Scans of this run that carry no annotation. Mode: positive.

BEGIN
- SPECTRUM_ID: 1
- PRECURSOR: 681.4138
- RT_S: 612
Product m/z	Intensity
681.412	100.0
621.388	12.0
604.377	10.9
679.379	10.2
603.384	9.3
236.148	9.2
679.303	6.6
291.162	6.6
449.290	6.5
311.149	6.1
500.397	6.1
450.285	6.0
678.389	5.9
379.320	5.9
483.391	5.6
663.389	5.6
337.178	5.1
436.228	5.1
463.296	5.1
509.296	5.1
476.264	4.9
541.485	4.9
422.343	4.8
290.202	4.7
527.313	4.7
468.234	4.6
553.341	4.6
622.396	4.6
END

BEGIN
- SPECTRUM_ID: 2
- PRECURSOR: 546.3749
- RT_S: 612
Product m/z	Intensity
225.075	100.0
546.372	82.4
307.094	58.3
433.236	54.0
121.063	47.7
377.191	46.7
207.065	37.9
489.317	35.8
437.214	34.1
179.069	31.2
161.059	27.9
355.210	27.6
151.074	26.1
243.088	24.9
325.087	21.9
378.222	19.4
133.065	17.2
476.233	16.2
521.278	16.1
490.324	15.8
434.245	15.6
308.095	14.9
544.366	14.6
226.081	13.8
378.200	13.4
543.365	12.9
119.086	12.7
449.190	12.3
END

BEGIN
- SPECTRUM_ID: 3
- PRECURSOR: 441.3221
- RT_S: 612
Product m/z	Intensity
181.048	100.0
199.060	41.0
153.054	20.8
182.053	16.9
109.065	14.7
401.144	9.6
110.066	8.5
361.259	8.5
438.277	8.5
137.060	8.3
104.970	8.0
439.313	6.9
379.284	6.6
107.047	6.3
423.306	6.2
333.171	5.9
390.366	5.6
425.339	5.6
231.212	5.4
312.183	5.4
295.228	5.2
END

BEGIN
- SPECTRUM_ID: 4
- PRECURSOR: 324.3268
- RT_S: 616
Product m/z	Intensity
324.326	100.0
265.254	10.2
149.130	8.8
226.221	6.3
184.170	6.1
150.138	5.9
91.002	5.8
167.145	5.7
266.254	5.6
170.154	5.2
163.145	4.6
END

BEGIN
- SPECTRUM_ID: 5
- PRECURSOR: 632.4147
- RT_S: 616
Product m/z	Intensity
632.415	100.0
575.354	43.9
351.105	40.1
403.208	37.7
463.229	33.2
546.229	32.1
629.414	31.4
404.212	27.6
630.402	25.1
501.230	24.9
460.271	21.8
251.093	20.8
573.395	20.6
269.104	19.7
523.258	19.1
629.330	18.8
486.209	18.6
572.398	17.9
498.205	17.0
223.097	16.8
252.094	16.8
630.518	16.6
365.202	16.1
275.163	15.9
443.221	15.9
137.093	15.0
364.218	15.0
381.224	14.8
END

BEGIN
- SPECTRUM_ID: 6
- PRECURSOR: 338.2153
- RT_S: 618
Product m/z	Intensity
338.215	100.0
292.172	22.1
123.115	11.5
194.065	9.7
160.111	9.2
222.094	9.0
151.008	7.6
226.087	7.6
71.035	7.0
154.025	6.0
126.000	5.9
195.061	5.9
320.198	5.7
140.014	5.4
224.124	5.3
109.103	5.2
180.045	4.8
166.167	4.7
END

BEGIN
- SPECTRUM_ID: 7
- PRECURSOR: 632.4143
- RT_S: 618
Product m/z	Intensity
632.411	100.0
463.234	44.2
251.087	41.5
575.356	40.2
515.339	33.3
269.101	30.0
403.214	25.0
460.270	22.4
291.077	19.3
408.154	18.5
351.108	18.3
223.095	17.5
205.086	17.2
630.396	16.4
630.479	16.4
523.253	16.2
497.194	15.6
136.122	15.2
233.080	14.0
487.770	13.5
270.114	12.9
215.105	12.5
295.073	12.3
572.382	12.3
524.329	11.7
381.227	11.3
271.118	10.9
549.261	10.3
END

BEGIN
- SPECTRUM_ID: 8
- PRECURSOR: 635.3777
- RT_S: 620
Product m/z	Intensity
635.374	100.0
632.410	52.8
633.417	49.6
549.251	33.1
515.333	21.4
463.229	17.1
521.257	17.0
520.286	15.8
575.355	15.2
572.388	15.1
531.235	13.4
576.363	12.8
550.263	12.5
269.103	12.0
515.240	10.4
205.087	10.3
251.095	10.0
404.206	9.8
633.495	9.8
403.208	9.6
352.171	9.2
632.483	9.2
633.333	9.1
560.245	8.5
516.260	8.4
135.123	8.3
559.224	8.1
301.107	7.9
END

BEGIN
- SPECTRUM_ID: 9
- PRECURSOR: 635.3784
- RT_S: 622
Product m/z	Intensity
635.378	100.0
632.408	58.4
500.218	31.6
559.230	26.2
633.411	25.8
560.226	24.2
633.234	19.9
463.233	19.5
485.228	19.5
515.336	19.5
549.249	19.2
521.250	18.9
572.384	17.0
531.241	16.4
464.218	15.5
205.085	15.0
160.118	13.6
499.204	13.3
565.247	13.2
534.270	13.0
503.241	12.7
576.375	12.3
471.339	11.8
354.255	11.5
501.222	11.5
187.085	11.2
550.248	11.2
591.254	11.0
END

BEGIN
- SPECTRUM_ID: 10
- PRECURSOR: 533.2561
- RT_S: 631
Product m/z	Intensity
533.254	100.0
474.238	11.8
505.254	10.6
461.269	9.5
461.228	8.3
507.273	7.1
460.229	7.0
213.076	4.8
473.235	4.7
462.263	4.6
446.245	4.1
506.257	3.9
433.241	3.4
490.232	3.3
518.237	3.2
207.097	3.2
445.200	3.1
447.238	3.0
508.281	3.0
178.160	2.9
435.250	2.9
436.268	2.9
204.143	2.8
448.218	2.8
139.074	2.7
167.077	2.6
475.240	2.5
431.182	2.5
END

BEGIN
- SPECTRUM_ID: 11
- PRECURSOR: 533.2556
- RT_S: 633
Product m/z	Intensity
533.254	100.0
461.272	10.0
461.235	9.1
460.226	7.9
474.239	6.6
505.257	6.4
507.268	4.4
213.075	4.1
473.239	3.9
490.241	3.5
446.247	3.4
531.355	3.3
506.266	3.2
193.052	3.2
435.252	3.1
445.195	3.0
462.265	2.9
431.228	2.4
459.218	2.4
491.230	2.3
121.068	2.2
463.280	2.2
175.037	2.2
520.245	2.0
185.079	2.0
276.127	2.0
508.279	2.0
216.112	1.9
END

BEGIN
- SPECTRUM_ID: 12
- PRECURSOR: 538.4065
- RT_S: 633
Product m/z	Intensity
535.267	100.0
538.409	87.7
535.322	70.6
536.275	62.9
204.133	50.0
536.327	47.0
236.127	42.8
276.124	36.8
239.091	33.8
237.130	30.2
294.133	29.6
202.121	26.6
426.283	22.8
435.258	22.8
208.136	21.9
409.272	21.3
427.276	21.3
508.272	21.0
139.076	20.4
232.134	20.4
507.265	20.4
496.405	19.5
113.070	18.9
255.143	18.9
254.074	18.6
426.409	18.6
166.056	18.3
213.074	18.3
END

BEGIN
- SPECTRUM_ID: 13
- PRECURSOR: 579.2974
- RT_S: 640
Product m/z	Intensity
579.293	100.0
577.281	49.6
533.251	44.1
449.235	22.8
534.260	18.6
548.236	18.1
576.356	15.8
450.237	13.6
461.231	12.9
577.522	12.8
475.234	11.3
522.230	10.6
551.310	9.9
577.371	9.9
487.252	9.2
550.259	9.1
312.188	9.0
505.242	9.0
551.257	9.0
91.053	8.8
217.791	8.6
163.109	8.4
521.245	8.4
549.251	8.4
333.288	8.3
490.267	8.3
476.218	8.2
464.221	7.8
END

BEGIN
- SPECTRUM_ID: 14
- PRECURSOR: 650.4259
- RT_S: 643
Product m/z	Intensity
650.426	100.0
590.404	20.9
284.146	19.9
344.173	14.9
200.090	10.9
182.084	10.7
508.400	10.7
647.426	10.7
456.295	9.6
434.287	9.0
549.231	8.8
326.157	8.7
304.147	8.6
327.162	8.0
302.152	7.7
374.299	7.5
509.406	7.5
397.268	7.3
209.982	7.2
591.423	7.0
601.709	6.9
410.761	6.7
648.454	6.7
364.170	6.4
408.235	6.4
305.154	6.2
458.312	6.2
183.063	5.9
END

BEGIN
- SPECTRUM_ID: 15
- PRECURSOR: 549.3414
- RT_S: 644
Product m/z	Intensity
549.340	100.0
185.078	44.8
225.079	13.9
179.070	12.9
439.233	12.6
139.072	11.7
547.373	11.2
246.148	10.4
269.101	9.2
185.103	7.8
437.210	7.8
533.336	7.8
186.084	7.6
292.151	7.2
357.229	7.0
491.453	6.8
251.104	6.5
205.088	6.3
310.164	6.2
233.085	5.9
378.199	5.8
167.070	5.7
379.208	5.7
197.083	5.3
547.432	5.3
151.072	5.2
377.195	5.1
546.372	4.9
END

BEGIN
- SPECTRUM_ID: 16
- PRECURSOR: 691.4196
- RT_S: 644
Product m/z	Intensity
691.414	100.0
689.518	16.5
688.474	9.9
201.168	8.9
424.279	8.9
166.094	8.0
251.094	7.3
215.154	7.2
496.474	6.9
515.491	6.8
256.258	6.6
187.151	6.3
516.479	6.1
591.528	5.9
634.455	5.9
521.264	5.6
366.219	5.4
END

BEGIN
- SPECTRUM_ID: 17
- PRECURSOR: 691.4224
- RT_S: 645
Product m/z	Intensity
691.414	100.0
280.127	14.7
689.531	12.5
496.472	11.3
671.503	9.8
175.151	8.3
461.279	8.0
344.191	7.7
687.511	7.6
560.390	7.5
264.245	7.1
159.120	6.9
415.291	6.9
687.969	6.9
689.435	6.8
341.196	6.5
657.509	5.2
689.489	5.2
503.260	4.6
END

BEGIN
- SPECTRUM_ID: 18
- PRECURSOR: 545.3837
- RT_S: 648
Product m/z	Intensity
347.222	100.0
225.077	62.3
543.385	58.5
348.224	52.7
207.063	49.9
161.059	46.5
185.082	38.9
281.137	27.7
411.272	26.7
315.193	26.5
193.126	25.8
377.197	25.5
489.315	24.8
189.055	23.4
355.210	22.7
179.070	22.0
258.133	21.0
437.213	21.0
356.212	19.8
151.076	19.3
282.133	18.9
121.067	18.4
467.351	16.0
128.079	15.7
133.066	15.5
197.224	15.3
482.381	14.3
227.164	14.1
END

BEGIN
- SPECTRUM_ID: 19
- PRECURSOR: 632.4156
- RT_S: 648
Product m/z	Intensity
251.090	100.0
632.416	87.4
269.102	82.1
205.087	66.0
209.082	47.5
575.362	46.2
223.092	43.3
187.074	40.9
233.084	39.0
189.089	35.6
630.413	32.2
252.097	31.7
249.110	30.3
515.336	28.5
519.296	28.0
263.124	25.6
325.167	23.7
285.149	23.5
629.409	21.9
381.239	21.6
516.338	21.6
269.149	20.6
553.378	19.3
403.208	18.5
521.288	17.9
569.417	17.9
573.413	17.9
234.085	17.4
END

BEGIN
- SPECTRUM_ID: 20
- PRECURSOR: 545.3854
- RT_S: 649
Product m/z	Intensity
347.222	100.0
225.076	62.0
179.068	44.3
348.223	35.0
207.065	26.1
281.139	23.8
543.380	23.5
147.118	23.0
483.386	22.1
119.086	21.1
377.191	17.4
168.073	16.9
197.079	16.5
315.205	16.5
355.211	15.9
161.060	15.7
183.064	15.5
467.337	14.7
151.076	13.0
125.094	12.9
189.052	12.8
357.222	12.2
139.040	11.8
433.261	11.8
489.316	11.8
482.382	11.6
139.078	11.3
162.138	10.8
END

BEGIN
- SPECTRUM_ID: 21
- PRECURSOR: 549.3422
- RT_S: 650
Product m/z	Intensity
549.341	100.0
225.075	17.2
207.065	12.0
161.060	9.9
489.320	9.4
179.070	8.5
377.193	5.6
189.054	5.5
185.082	5.4
133.065	3.6
183.064	3.5
226.080	3.1
162.062	3.0
437.213	2.6
208.069	2.5
433.262	2.5
281.137	2.3
439.227	2.3
197.081	2.3
434.258	1.9
151.074	1.9
139.077	1.8
152.078	1.6
190.059	1.6
321.126	1.6
355.207	1.6
347.224	1.6
349.229	1.5
END

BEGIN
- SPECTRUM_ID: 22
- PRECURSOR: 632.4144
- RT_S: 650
Product m/z	Intensity
251.091	100.0
632.418	98.7
629.419	69.0
630.394	54.3
205.086	53.8
233.082	45.1
187.074	42.8
269.105	42.5
516.329	41.2
223.096	34.6
575.363	32.3
572.403	29.4
307.164	26.8
403.214	26.8
404.207	25.5
177.094	24.7
206.086	22.8
413.275	22.3
252.093	19.4
261.149	19.4
262.144	19.2
464.241	19.2
159.113	18.6
519.295	18.4
279.169	17.8
216.135	17.6
407.159	17.6
325.163	17.3
END

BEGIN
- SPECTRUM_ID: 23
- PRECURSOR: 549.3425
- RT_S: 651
Product m/z	Intensity
549.340	100.0
225.076	20.7
161.059	17.6
207.065	11.7
489.318	10.4
377.193	8.4
179.071	8.2
167.069	7.8
189.053	6.1
151.076	5.2
133.066	5.0
185.078	4.8
197.078	4.6
139.076	4.3
226.077	4.0
490.319	3.4
321.132	3.3
183.062	3.1
437.219	3.0
378.199	3.0
379.207	2.7
165.055	2.7
208.066	2.5
491.336	2.3
227.087	2.3
263.128	2.1
190.057	1.9
162.062	1.8
END

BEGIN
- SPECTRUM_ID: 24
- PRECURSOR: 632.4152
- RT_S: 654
Product m/z	Intensity
632.412	100.0
630.399	30.6
205.086	18.5
572.393	17.9
262.140	16.7
573.395	15.1
244.137	14.6
460.263	14.4
251.094	13.6
242.114	12.2
629.417	11.3
516.316	11.0
520.284	10.5
269.104	9.8
575.353	9.6
233.082	9.2
308.145	9.0
235.131	8.7
284.151	8.5
461.279	8.4
293.174	8.3
570.382	8.3
209.076	8.1
559.273	7.3
174.949	7.2
132.057	7.0
381.229	7.0
448.248	7.0
END

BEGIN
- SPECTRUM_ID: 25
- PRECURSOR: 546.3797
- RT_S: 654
Product m/z	Intensity
546.377	100.0
225.076	51.0
489.320	50.0
207.064	44.1
185.079	40.7
544.359	36.6
161.060	30.7
377.192	28.5
434.253	27.4
281.135	26.0
197.082	25.2
167.069	23.8
179.068	23.8
189.053	23.6
437.214	23.0
543.435	22.8
133.061	19.3
467.334	17.1
139.076	16.5
245.098	16.3
151.072	16.1
208.068	15.9
432.234	15.2
433.262	14.6
226.080	14.2
371.277	14.2
484.395	13.4
180.068	12.6
END

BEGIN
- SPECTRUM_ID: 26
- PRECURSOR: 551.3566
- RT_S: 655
Product m/z	Intensity
551.356	100.0
549.341	89.8
139.075	22.1
167.070	21.6
185.082	17.3
161.058	14.5
225.077	14.1
207.066	11.5
179.071	8.5
379.210	8.0
264.264	7.3
437.212	7.0
439.226	6.7
490.320	6.6
491.337	6.3
208.070	6.1
377.198	6.0
549.256	5.7
183.069	5.6
186.084	5.5
165.054	5.3
489.322	5.0
492.334	5.0
251.100	5.0
267.079	5.0
137.061	4.6
221.046	4.6
278.281	4.4
END

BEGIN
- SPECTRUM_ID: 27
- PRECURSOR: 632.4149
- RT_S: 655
Product m/z	Intensity
632.411	100.0
630.401	19.4
251.089	16.4
460.266	13.8
629.418	10.5
293.173	8.3
572.393	8.2
266.139	7.8
189.088	7.7
262.141	7.6
205.087	7.2
308.153	6.8
575.348	6.7
267.120	6.6
216.135	6.5
282.990	6.5
630.488	6.5
463.311	6.4
244.136	6.1
190.118	5.8
573.400	5.4
630.292	5.3
126.097	5.2
222.106	5.2
176.114	5.0
195.143	5.0
520.624	5.0
273.259	4.9
END

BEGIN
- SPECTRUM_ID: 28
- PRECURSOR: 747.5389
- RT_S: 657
Product m/z	Intensity
747.532	100.0
745.504	17.0
116.037	16.9
324.257	16.7
307.228	15.7
729.534	13.0
134.043	12.2
463.311	10.7
684.447	10.5
279.230	10.3
342.267	9.2
745.453	8.4
691.438	8.0
181.126	7.7
349.257	7.7
732.567	7.7
560.344	7.5
119.087	6.8
293.221	6.8
690.417	6.4
121.098	6.2
293.135	6.2
381.328	6.2
744.596	6.2
228.048	5.9
426.245	5.8
730.538	5.8
280.223	5.4
END

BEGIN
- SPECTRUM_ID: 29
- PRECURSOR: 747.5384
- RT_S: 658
Product m/z	Intensity
747.534	100.0
745.501	41.1
324.254	20.1
134.044	18.0
463.303	16.4
729.527	16.3
306.237	15.1
744.458	14.3
324.283	12.9
730.520	12.9
440.267	11.7
279.236	11.5
184.077	10.9
191.182	10.8
342.270	10.0
309.134	9.6
228.053	9.5
324.311	9.5
263.244	8.8
265.219	8.8
280.246	8.4
302.216	8.3
487.328	8.3
221.150	8.0
685.443	8.0
186.121	7.9
255.273	7.9
659.482	7.7
END

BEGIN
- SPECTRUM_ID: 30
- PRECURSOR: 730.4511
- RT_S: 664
Product m/z	Intensity
730.449	100.0
306.169	20.3
300.160	19.5
670.428	16.0
282.149	14.3
346.164	12.6
260.166	12.5
318.172	12.3
671.425	11.8
347.168	11.6
531.287	11.2
610.399	11.1
254.157	10.4
672.446	10.2
272.159	9.9
279.151	9.8
400.244	9.3
364.174	8.5
175.110	8.2
498.280	8.1
366.181	7.9
402.235	7.2
328.150	6.9
558.308	6.9
184.074	6.6
500.303	6.5
320.185	6.1
560.323	6.1
END

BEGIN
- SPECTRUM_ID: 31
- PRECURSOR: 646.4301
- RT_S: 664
Product m/z	Intensity
646.428	100.0
644.409	46.5
241.108	16.4
234.151	15.3
205.083	14.4
280.154	13.7
586.407	13.6
472.265	13.2
584.389	12.9
256.135	11.2
223.090	10.9
283.116	9.6
474.282	9.4
235.151	8.3
320.143	8.3
362.161	7.9
201.123	7.8
417.221	7.5
585.401	7.4
305.104	6.9
346.164	6.9
587.408	6.9
274.142	6.7
177.088	6.5
326.344	6.4
159.080	6.3
187.075	6.2
261.107	6.2
END

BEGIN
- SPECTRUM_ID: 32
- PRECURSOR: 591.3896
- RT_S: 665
Product m/z	Intensity
591.386	100.0
479.267	15.1
278.169	7.5
589.434	6.3
478.283	6.0
366.149	4.8
477.244	3.2
165.123	3.0
355.062	2.9
367.134	2.8
589.364	2.8
475.229	2.7
571.468	2.6
536.314	2.4
END

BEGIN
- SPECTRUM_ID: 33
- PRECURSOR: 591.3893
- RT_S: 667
Product m/z	Intensity
591.386	100.0
479.257	7.2
589.397	4.2
461.252	4.1
352.244	3.7
367.137	3.2
589.351	3.1
589.253	2.9
480.269	2.9
405.281	2.8
128.063	2.5
481.272	2.5
261.080	2.1
297.100	2.0
478.278	1.9
418.218	1.9
311.292	1.8
571.438	1.8
406.189	1.7
279.094	1.6
462.255	1.6
573.471	1.6
END

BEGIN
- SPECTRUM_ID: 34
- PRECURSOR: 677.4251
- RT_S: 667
Product m/z	Intensity
677.424	100.0
505.276	22.8
279.089	20.3
617.400	11.2
675.456	8.8
674.455	7.8
393.153	6.0
506.280	5.5
235.096	5.5
565.289	4.9
562.326	4.5
251.085	4.1
217.083	3.9
311.182	3.8
405.233	3.6
394.158	3.5
195.140	3.4
495.331	3.4
619.412	3.4
226.146	3.2
280.093	3.2
326.343	3.2
376.163	3.2
547.278	3.2
109.097	3.1
361.230	2.9
533.391	2.9
297.088	2.7
END

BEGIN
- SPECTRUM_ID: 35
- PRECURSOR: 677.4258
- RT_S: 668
Product m/z	Intensity
677.422	100.0
505.276	31.3
617.397	26.5
279.084	20.2
674.459	16.2
506.282	14.9
261.072	11.9
393.151	11.8
565.296	9.2
618.404	8.8
675.457	8.4
205.090	7.9
619.426	6.9
375.139	6.4
394.148	5.6
233.077	5.6
235.101	5.3
507.286	4.6
280.085	4.5
474.192	4.4
251.118	4.3
401.247	4.1
145.103	4.1
561.340	4.0
189.087	4.0
435.162	4.0
552.317	4.0
674.580	4.0
END

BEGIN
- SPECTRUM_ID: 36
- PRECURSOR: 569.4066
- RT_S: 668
Product m/z	Intensity
253.071	100.0
309.133	28.8
163.076	28.4
207.066	28.1
235.061	27.5
181.050	22.2
209.078	17.8
327.142	15.6
161.062	14.7
567.370	12.3
135.079	11.4
254.075	10.7
328.150	9.8
179.069	8.7
208.071	8.7
271.082	8.7
153.050	7.7
181.087	7.7
133.067	7.4
267.265	7.3
191.074	7.1
145.062	6.9
225.076	6.4
283.109	6.2
310.139	6.0
237.164	5.6
255.073	5.6
289.146	5.6
END

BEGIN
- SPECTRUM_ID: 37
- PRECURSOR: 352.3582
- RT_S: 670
Product m/z	Intensity
352.357	100.0
156.137	7.0
350.183	5.6
294.232	5.1
223.216	4.7
328.876	4.6
97.061	4.0
331.306	3.6
113.018	3.1
END

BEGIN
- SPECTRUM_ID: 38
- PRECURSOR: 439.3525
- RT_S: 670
Product m/z	Intensity
439.354	100.0
187.113	10.5
181.048	10.1
215.172	10.1
234.150	8.9
437.325	8.8
146.104	7.4
96.923	7.0
139.164	7.0
145.103	6.5
275.207	6.4
161.132	6.0
207.065	5.9
301.216	5.5
437.216	5.4
133.100	5.3
149.096	5.2
123.083	5.1
219.177	5.0
95.084	4.6
201.158	4.6
283.202	4.6
302.220	4.6
END

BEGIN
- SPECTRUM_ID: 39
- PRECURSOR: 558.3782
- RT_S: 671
Product m/z	Intensity
558.376	100.0
446.249	11.9
447.252	9.1
334.123	8.8
448.263	8.6
236.129	8.5
197.080	6.2
181.123	5.2
336.139	5.0
305.165	3.8
388.241	3.7
199.094	3.3
232.134	3.3
237.131	2.9
254.140	2.8
367.257	2.7
276.127	2.5
190.117	2.5
201.117	2.4
234.113	2.4
203.122	2.3
369.221	2.3
500.366	2.3
390.186	2.3
481.334	2.2
157.100	2.1
150.125	2.1
502.310	2.1
END

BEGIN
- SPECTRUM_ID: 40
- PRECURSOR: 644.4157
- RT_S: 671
Product m/z	Intensity
644.414	100.0
234.148	30.2
641.451	20.5
532.286	19.2
586.403	18.9
223.098	13.4
256.131	13.3
584.389	13.3
642.452	12.5
472.265	12.2
320.150	11.7
474.285	11.1
585.388	9.2
207.141	9.0
477.320	8.8
278.134	8.7
475.286	8.5
280.152	8.3
274.146	8.2
473.267	8.2
534.304	7.8
478.313	7.4
528.328	7.1
189.126	7.0
641.338	6.8
216.135	6.7
262.139	6.5
306.173	6.3
END

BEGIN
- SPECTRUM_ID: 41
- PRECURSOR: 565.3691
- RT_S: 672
Product m/z	Intensity
563.355	100.0
253.070	30.3
565.368	20.8
197.081	15.5
179.070	13.1
223.099	11.3
309.132	8.9
327.144	7.6
181.086	7.2
181.051	7.1
451.229	6.6
151.075	5.7
279.082	5.7
105.070	5.2
207.063	5.2
161.057	5.0
205.087	4.9
504.337	4.9
320.141	4.9
133.098	4.8
503.329	4.7
189.050	4.6
189.128	4.5
175.143	4.5
562.393	4.5
283.261	4.4
271.080	4.4
180.072	4.3
END

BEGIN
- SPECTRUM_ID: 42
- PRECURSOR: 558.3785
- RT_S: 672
Product m/z	Intensity
558.374	100.0
446.250	20.3
388.245	17.5
197.080	13.6
448.266	13.0
236.127	11.7
208.131	11.4
254.140	11.3
500.366	10.6
447.251	8.3
336.141	8.1
305.169	8.1
334.125	7.6
163.110	7.0
386.229	5.9
190.122	5.8
272.127	5.4
135.079	4.7
449.270	4.6
290.130	4.3
318.134	4.2
239.091	3.9
207.101	3.7
237.133	3.6
161.065	3.6
303.149	3.6
450.266	3.4
499.358	3.4
END

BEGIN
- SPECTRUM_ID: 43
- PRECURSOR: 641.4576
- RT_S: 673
Product m/z	Intensity
477.315	100.0
641.452	78.7
472.269	74.5
639.427	67.8
260.124	63.3
280.154	60.3
278.138	55.8
216.135	54.0
235.131	51.7
474.273	49.8
360.143	49.1
283.119	46.8
532.276	44.9
584.386	44.9
205.090	37.8
253.143	36.7
207.138	34.4
232.132	34.4
341.184	34.1
639.381	31.8
262.144	30.7
478.315	29.6
244.134	29.2
188.148	27.7
256.131	27.7
191.105	27.0
534.290	27.0
234.149	26.6
END

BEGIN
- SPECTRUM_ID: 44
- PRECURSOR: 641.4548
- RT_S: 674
Product m/z	Intensity
477.318	100.0
280.153	85.6
641.453	77.5
452.308	40.8
639.485	40.1
216.137	37.2
189.129	35.9
474.289	33.3
244.140	30.1
216.098	28.3
478.320	27.8
472.272	25.7
639.434	24.3
586.406	24.1
105.066	23.8
235.159	23.6
197.129	23.0
320.143	23.0
146.119	22.5
584.402	22.5
232.135	22.0
260.123	21.7
387.237	21.5
526.380	20.9
563.386	20.4
473.275	19.9
262.143	19.6
348.254	19.6
END

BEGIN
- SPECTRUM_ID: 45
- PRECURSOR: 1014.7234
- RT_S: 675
Product m/z	Intensity
560.391	100.0
561.393	40.2
477.317	23.6
558.376	23.4
563.355	16.7
478.320	7.8
562.400	6.8
559.379	6.2
500.370	4.4
197.079	3.9
564.359	3.5
565.366	2.5
236.129	1.8
560.486	1.7
498.368	1.7
566.373	1.6
503.336	1.6
504.340	1.6
479.323	1.4
417.292	1.2
448.267	1.2
1010.759	1.2
501.378	1.1
1012.666	1.1
646.431	1.0
197.112	1.0
468.247	1.0
END

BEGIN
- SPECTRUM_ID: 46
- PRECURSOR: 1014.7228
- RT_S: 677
Product m/z	Intensity
560.392	100.0
561.395	33.8
558.376	18.5
477.317	17.5
563.353	12.8
478.319	8.1
562.398	8.0
559.379	5.7
500.371	4.3
564.358	4.1
565.365	3.1
501.375	2.2
236.124	2.0
448.267	2.0
254.138	1.9
498.353	1.5
171.066	1.3
237.130	1.2
386.227	1.2
153.052	1.2
197.083	1.1
252.129	1.1
502.387	1.1
304.152	1.0
388.250	1.0
END

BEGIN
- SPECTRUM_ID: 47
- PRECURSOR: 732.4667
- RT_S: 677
Product m/z	Intensity
732.466	100.0
730.451	24.9
729.560	21.9
253.070	21.7
306.172	19.2
672.440	18.2
477.321	18.0
324.178	17.8
554.514	13.1
620.334	11.2
184.076	10.8
552.403	9.7
728.539	9.7
181.048	9.5
260.163	9.2
682.260	9.1
728.493	8.9
399.095	8.7
270.149	8.4
153.112	8.1
207.061	8.1
244.177	8.1
563.362	8.1
478.322	8.0
362.154	7.8
496.364	7.8
214.159	7.7
362.211	7.4
END

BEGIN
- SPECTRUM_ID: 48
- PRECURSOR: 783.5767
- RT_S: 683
Product m/z	Intensity
393.298	100.0
413.267	60.1
394.300	24.7
414.269	17.8
391.281	10.3
301.140	6.8
395.302	5.2
392.285	4.2
415.270	3.8
279.155	1.3
396.305	1.3
302.144	1.1
281.169	1.1
184.072	1.1
END

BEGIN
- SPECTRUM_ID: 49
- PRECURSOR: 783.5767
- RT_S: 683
Product m/z	Intensity
413.266	100.0
393.297	64.7
391.281	55.8
414.270	24.4
392.285	15.5
394.300	15.2
301.139	10.9
415.274	3.7
395.303	2.9
279.154	2.0
302.143	1.9
171.003	1.3
281.166	1.3
184.075	1.0
END

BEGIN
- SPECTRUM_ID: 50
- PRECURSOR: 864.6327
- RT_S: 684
Product m/z	Intensity
474.356	100.0
477.317	62.3
475.359	35.5
478.320	14.0
472.339	12.2
413.267	10.3
476.361	9.3
362.228	6.9
473.342	5.2
414.264	4.8
365.191	4.3
864.639	3.1
149.023	2.9
171.066	2.8
153.055	2.6
479.323	2.5
305.137	2.5
391.279	2.4
301.142	2.3
253.073	2.2
477.217	2.0
473.405	1.9
363.080	1.8
675.430	1.8
265.228	1.7
438.749	1.7
378.118	1.6
365.741	1.6
END

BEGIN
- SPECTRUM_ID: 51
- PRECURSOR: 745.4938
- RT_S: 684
Product m/z	Intensity
745.485	100.0
684.442	23.3
572.315	21.6
352.230	20.0
318.168	18.7
624.417	18.0
512.297	15.7
685.462	15.4
686.486	13.5
255.139	13.4
300.154	10.6
448.229	10.5
743.434	10.4
379.226	10.2
302.171	10.1
513.329	10.1
249.162	9.9
272.162	9.9
374.153	9.9
573.360	9.9
184.076	9.6
291.158	9.5
282.143	9.4
169.990	9.1
663.485	8.9
549.302	8.8
551.850	8.8
550.286	8.5
END

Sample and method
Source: Cyanobacteria
MS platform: maXis
Preparation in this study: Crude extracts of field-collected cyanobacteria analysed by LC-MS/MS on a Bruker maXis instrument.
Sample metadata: material: field-collected marine cyanobacteria crude extract; method: maXis LC-MS/MS
Title: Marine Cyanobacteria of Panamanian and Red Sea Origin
